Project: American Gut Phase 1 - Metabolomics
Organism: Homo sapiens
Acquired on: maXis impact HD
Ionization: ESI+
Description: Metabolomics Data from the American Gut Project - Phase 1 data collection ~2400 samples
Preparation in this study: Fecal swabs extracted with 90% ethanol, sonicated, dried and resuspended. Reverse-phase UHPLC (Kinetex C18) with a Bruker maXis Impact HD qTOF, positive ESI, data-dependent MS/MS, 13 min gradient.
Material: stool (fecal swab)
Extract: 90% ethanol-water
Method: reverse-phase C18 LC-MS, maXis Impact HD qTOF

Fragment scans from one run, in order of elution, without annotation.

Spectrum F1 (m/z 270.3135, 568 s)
strong (>30%): 270.3124
medium (5-30%): 270.1852 270.2473 270.2836

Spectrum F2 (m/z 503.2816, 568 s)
strong (>30%): 503.2825
medium (5-30%): 281.3124 399.2358 457.2769 473.4026 485.3301
weak (<5%): 133.0829 198.0892 268.3048 311.2987 487.4872 501.3603

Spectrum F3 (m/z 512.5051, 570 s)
strong (>30%): 85.1004 510.4063 512.5080
medium (5-30%): 89.0594 133.0847 183.1134 228.2342 255.2347 256.2514 271.2095 274.2720 283.2652 345.2551 346.0429 465.3766 476.4825 494.4868 495.5013 497.3450 509.4099 509.5050 510.2388 510.5819

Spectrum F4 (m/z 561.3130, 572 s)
strong (>30%): 559.3824
medium (5-30%): 85.0987 106.9184 115.0771 124.0843 177.1635 226.1230 262.2543 264.2701 265.2748 277.2276 282.2849 291.2169 299.3079 310.3083 311.3004 470.2996 515.3275 543.4839 559.5111
weak (<5%): 174.1237 299.2704 300.2786 399.2294 457.2641 458.2432 459.5550 473.4136 487.3308 544.5032

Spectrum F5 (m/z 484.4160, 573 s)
strong (>30%): 481.5165 484.4151
medium (5-30%): 81.0295 115.0777 218.1175 219.1203 228.2372 258.2769 287.2204 314.7206 395.8548 399.9753 446.3497 481.2762 481.4362 481.7399 482.3989 482.4756 482.5213

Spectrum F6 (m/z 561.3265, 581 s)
strong (>30%): 559.3798 561.3270
medium (5-30%): 93.0664 124.0809 203.1833 292.2989 302.2984 310.3114 457.2790 461.4570 499.3788 517.3217 548.3324 558.3499
weak (<5%): 98.9825 103.0766 205.1252 320.2053 469.3165 515.3118 515.3515 516.3196 559.5077

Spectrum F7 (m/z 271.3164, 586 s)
strong (>30%): 231.2164 269.2257 271.3144

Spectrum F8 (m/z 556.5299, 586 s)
strong (>30%): 87.0440 329.2064 442.9080 491.4994 538.5013 539.5375 540.5480 553.3622 554.4333 554.8470
medium (5-30%): 145.0888 256.2823 256.9049 266.2318 266.2805 267.2850 284.2877 285.3092 288.3108 299.1085 312.2471 315.1860 397.1471 407.3490 456.3595 515.3008 518.4957 520.3441 521.5168 541.1489 553.2828 553.4448 553.5109 553.6224 554.3489

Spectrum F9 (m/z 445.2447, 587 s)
strong (>30%): 445.2387
medium (5-30%): 273.0216 399.2405 443.2938 443.3272 443.4336
weak (<5%): 166.1582 300.1429 303.1612 342.1977 402.2587

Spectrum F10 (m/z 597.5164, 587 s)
strong (>30%): 597.5173
medium (5-30%): 87.0424 115.0882 116.0921 136.0946 139.0919 159.0782 175.1507 197.1891 220.2101 227.1829 256.2373 310.3210 311.3221 337.2813 351.3143 355.2968 357.3160 369.2880 383.3303 387.3293 415.1618 427.0412 455.4394 568.7737 569.3264 579.5248 595.2341 595.3864

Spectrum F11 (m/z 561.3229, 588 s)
strong (>30%): 559.3830 561.3238
medium (5-30%): 125.0907 133.0049 133.0889 154.0623 215.1992 221.1898 227.1958 282.2772 291.2331 299.3143 310.3246 311.3096 358.0720 365.2072 399.2241 459.8032 491.2422 515.3192 516.3050 516.3378 525.5474 543.5637 558.6000
weak (<5%): 157.1133 557.9774 558.9946 559.2717 559.5056

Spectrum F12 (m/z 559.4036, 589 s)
strong (>30%): 87.0455 101.0673 206.1398 220.1693 229.0943 344.2948 346.2400 515.3189 516.2573 557.3569 557.4102
medium (5-30%): 124.0852 358.3238 542.3909 556.3748

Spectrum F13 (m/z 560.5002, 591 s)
strong (>30%): 457.2796 560.5013
medium (5-30%): 80.9450 88.0477 124.0886 164.0694 264.2657 279.2740 285.1466 357.1862 459.2451 469.3637 515.3133 517.2138 518.9835 519.2626 531.3362 537.3477 542.4075 557.3671 557.4803 557.5341 557.5702 558.3768 558.4775

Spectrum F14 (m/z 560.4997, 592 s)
strong (>30%): 88.0451 124.0837 151.0987 168.0716 355.2425 358.3281 415.2427 433.3587 457.2401 457.2768 515.3184 516.3047 545.5009 558.2094

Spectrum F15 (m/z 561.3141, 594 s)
strong (>30%): 559.3835
medium (5-30%): 90.0521 236.2658 264.2648 298.9600 474.2211 501.4444 515.2866 515.3163 515.3893 546.4777 558.7826 559.5245
weak (<5%): 181.0839 184.0728 281.2679 282.2799 294.1156 304.2684 310.3094 328.1812 487.2750 495.0053 502.4430 513.3297 559.3033

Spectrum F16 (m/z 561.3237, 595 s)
strong (>30%): 559.3817 561.3251
medium (5-30%): 124.0887 262.2532 264.2656 411.2860 415.2294 538.3713 546.5138 558.4265
weak (<5%): 149.1306 265.2716 279.2389 457.3019 485.2914 515.3284 522.9835 542.3788 558.1599 558.3440

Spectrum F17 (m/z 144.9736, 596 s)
strong (>30%): 121.9652
medium (5-30%): 131.9625
weak (<5%): 103.9564 123.9431

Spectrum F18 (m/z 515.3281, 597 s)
strong (>30%): 227.7702 445.2321 470.2997 499.5097 513.3267 513.3809

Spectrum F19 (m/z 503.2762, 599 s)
strong (>30%): 503.2824
medium (5-30%): 111.1158 437.1959 457.2887 500.4405 500.5258 501.3595
weak (<5%): 487.4810 500.3597 501.3023 501.4804

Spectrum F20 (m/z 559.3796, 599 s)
strong (>30%): 559.3842
medium (5-30%): 87.0447 124.0853 140.0488 203.1203 206.1224 277.2467 312.3060 478.2231 515.2802 515.3193 516.3215 554.1701 556.4104 557.3821

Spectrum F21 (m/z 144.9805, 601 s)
strong (>30%): 121.9657
medium (5-30%): 131.9632 144.9816
weak (<5%): 123.9556

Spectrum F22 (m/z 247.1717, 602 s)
strong (>30%): 124.0859
medium (5-30%): 148.0877 201.8693 206.1381

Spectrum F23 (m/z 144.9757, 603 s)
strong (>30%): 121.9661
medium (5-30%): 131.9635
weak (<5%): 122.9660

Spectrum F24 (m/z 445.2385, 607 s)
strong (>30%): 445.2429
medium (5-30%): 399.2371 443.0553 443.2973 443.3369

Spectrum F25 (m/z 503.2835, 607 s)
strong (>30%): 503.2799
medium (5-30%): 204.0724 207.1833 226.9880 302.0059 399.2209 457.2791 501.3422 501.3881 501.4250
weak (<5%): 445.7727

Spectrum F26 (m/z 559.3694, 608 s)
strong (>30%): 87.0439 274.2325 279.1844 319.2157 354.2375 427.2605 515.2878 515.3260 536.3499 556.4003 557.3563 557.4242
medium (5-30%): 391.2894 439.8955 516.9575

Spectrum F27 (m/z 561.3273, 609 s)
strong (>30%): 559.3862 561.3239
medium (5-30%): 130.0638 516.3291 559.5229
weak (<5%): 226.1136 233.2209 262.2163 328.8105 437.1903 458.3737 470.3351 494.2915 516.2988 517.2467 521.9749 558.5172

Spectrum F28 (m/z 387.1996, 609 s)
strong (>30%): 387.1991
medium (5-30%): 219.0413 285.1650 319.0691 370.3309 385.2961
weak (<5%): 184.9798 342.1956 385.2113

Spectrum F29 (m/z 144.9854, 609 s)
strong (>30%): 121.9657
medium (5-30%): 131.9619 144.9826
weak (<5%): 103.9593 123.9629

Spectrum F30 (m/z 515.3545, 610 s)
strong (>30%): 515.3582
medium (5-30%): 132.9865 167.0684 352.3937 353.2273 427.2663 447.2908 450.9948 462.8214 469.3238 487.5047 512.4401 512.4958
weak (<5%): 470.3174

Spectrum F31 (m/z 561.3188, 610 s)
strong (>30%): 559.3784 561.3226
medium (5-30%): 209.0291 282.3030 458.2793 470.3275 515.2906 515.3309 516.3371 518.9718 559.3033 559.5046 559.5575 559.8069
weak (<5%): 221.0837 268.1931 307.0398 341.1778 343.3285 457.2530 457.2859 558.4375 558.9971

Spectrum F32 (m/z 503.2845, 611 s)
strong (>30%): 503.2820
medium (5-30%): 353.2247 437.1930 457.2103 458.2704 501.3427 501.3774 501.4110
weak (<5%): 165.0944 394.7067 457.2856 499.3851

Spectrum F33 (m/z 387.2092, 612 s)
strong (>30%): 149.1304 160.1229 237.1505 283.1472 301.1674 341.1928 342.1866 385.2092 385.2629

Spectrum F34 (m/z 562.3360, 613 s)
strong (>30%): 559.3828 560.3777 562.3329
medium (5-30%): 115.1135 139.0785 202.1704 305.2811 427.2629 467.0253 469.3280 470.3170 504.2966 515.3246 516.3304 559.3020 559.5082 559.5410 559.8385 560.8041

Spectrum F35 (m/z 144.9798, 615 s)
strong (>30%): 121.9651 131.9601
medium (5-30%): 144.9807
weak (<5%): 122.0055 123.9620

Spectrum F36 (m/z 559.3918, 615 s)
strong (>30%): 87.0456 178.1137 199.1692 203.1206 337.2327 385.2198 516.3304 556.2626 556.4520
medium (5-30%): 173.1333 511.4809 515.3146 557.3735

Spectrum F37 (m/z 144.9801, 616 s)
strong (>30%): 121.9651 131.9617
medium (5-30%): 144.9811
weak (<5%): 104.9617 132.9624

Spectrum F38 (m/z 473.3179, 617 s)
strong (>30%): 471.3280
medium (5-30%): 328.1812 343.1436 385.2339 471.3698
weak (<5%): 359.2079 398.3787 454.3017

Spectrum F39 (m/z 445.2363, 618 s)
strong (>30%): 445.2411
medium (5-30%): 221.1136 342.1867 443.2925 443.3364
weak (<5%): 341.1978

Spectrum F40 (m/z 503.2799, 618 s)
strong (>30%): 503.2839
medium (5-30%): 179.1064 299.0574 367.2686 395.2882 452.6778 457.2718 501.3126 501.3463 501.3783
weak (<5%): 501.5067
